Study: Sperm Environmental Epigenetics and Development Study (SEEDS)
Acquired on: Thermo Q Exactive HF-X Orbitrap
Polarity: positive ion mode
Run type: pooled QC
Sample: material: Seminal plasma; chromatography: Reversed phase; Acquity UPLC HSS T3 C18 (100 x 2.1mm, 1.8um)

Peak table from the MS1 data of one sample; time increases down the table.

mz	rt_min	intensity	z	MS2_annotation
517.0003	4.78	3.5e8	2
517.7516	4.78	1.1e8	-
688.9977	4.78	7.7e7	3
413.8012	4.78	5.7e7	-
380.6954	4.86	1.9e8	2
370.8562	4.90	4.0e8	3
555.7810	4.90	1.2e8	-
246.1700	4.95	4.7e8	1
164.9846	4.98	3.2e7	-
116.0707	4.98	3.1e7	-
116.9860	4.98	3.0e7	-
395.8628	5.05	4.1e7	-
592.2892	5.05	3.9e7	-
366.1843	5.08	4.7e8	3
642.7289	5.15	5.6e7	1
642.9293	5.15	5.2e7	-
642.5285	5.15	3.5e7	1
535.7753	5.15	3.2e7	3
643.1297	5.15	3.1e7	-
246.1700	5.17	2.8e7	-
460.2406	5.20	2.0e8	2
460.4912	5.20	1.9e8	-
613.3185	5.20	7.7e7	3
261.1308	5.20	5.6e7	-
460.9924	5.20	3.9e7	-
261.1444	5.25	3.1e8	1	gamma-Glutamylleucine, C11H20N2O5 [M+H]+
653.0728	5.28	1.3e8	2
652.8223	5.28	9.2e7	2
522.6597	5.28	8.6e7	-
522.8601	5.28	6.7e7	-
522.4592	5.28	6.2e7	-
590.0313	5.30	1.8e8	-
589.7809	5.30	1.5e8	2
116.9859	5.33	3.2e7	-
149.0122	5.33	3.0e7	-
497.0634	5.43	4.7e8	-
621.0777	5.43	4.1e8	-
496.8633	5.43	3.6e8	-
620.8274	5.43	3.3e8	2
497.2637	5.43	3.2e8	-
621.5786	5.43	1.5e8	-
180.0655	5.45	7.6e7	-	C9H10NO3+
202.0474	5.45	6.5e7	1
105.0335	5.45	5.2e7	-
583.8179	5.51	5.1e7	-
422.2012	5.53	4.1e7	2
487.2513	5.55	1.3e9	-
522.0284	5.55	4.1e7	-
521.7777	5.55	3.7e7	2
384.6891	5.57	1.6e8	2
384.9397	5.57	1.3e8	-
512.5834	5.57	1.1e8	3
295.1288	5.57	9.0e7	-
149.0123	5.63	3.2e7	-
164.9845	5.65	3.2e7	-
116.9859	5.65	3.2e7	-
480.2433	5.70	1.0e9	2
333.1465	5.70	3.9e7	-
415.7216	5.73	1.3e8	-
263.1387	5.73	4.3e7	-
628.0853	5.75	2.4e8	-
502.6696	5.75	2.2e8	-
627.8349	5.75	1.8e8	2
502.4692	5.75	1.7e8	-
502.8699	5.75	1.5e8	-
628.5863	5.75	8.8e7	-
533.0402	5.80	1.3e8	-
532.7897	5.80	1.2e8	2
533.5414	5.80	3.5e7	-
710.0503	5.80	3.5e7	3
670.5821	5.88	8.4e7	2
670.3315	5.88	6.1e7	2
305.1568	5.88	5.4e7	-
536.6670	5.88	3.6e7	-
164.9845	5.88	3.3e7	-
116.9859	5.88	3.3e7	-
149.0122	5.88	3.3e7	-
536.8674	5.88	2.9e7	-
487.5880	5.93	6.4e8	-
601.3194	5.93	1.2e8	1	C26H45N6O10+
263.1388	5.95	1.9e8	-
149.0122	6.03	3.7e7	-
164.9845	6.03	3.7e7	-
341.6794	6.08	9.5e7	-
263.1389	6.10	2.6e8	1
302.1960	6.15	2.9e8	1	C15H28NO5+
583.3008	6.15	2.0e8	-
583.0502	6.15	1.7e8	2
777.3988	6.15	6.4e7	-
540.0481	6.15	4.1e7	-
539.7974	6.15	3.7e7	2
554.6795	6.18	3.5e8	-
554.8798	6.18	2.9e8	-
554.4792	6.18	2.3e8	1
693.0977	6.18	2.2e8	2
462.4005	6.18	1.5e8	3
555.0803	6.18	1.5e8	-
692.8471	6.18	1.4e8	2
462.2335	6.18	1.0e8	3
555.2807	6.18	6.9e7	-
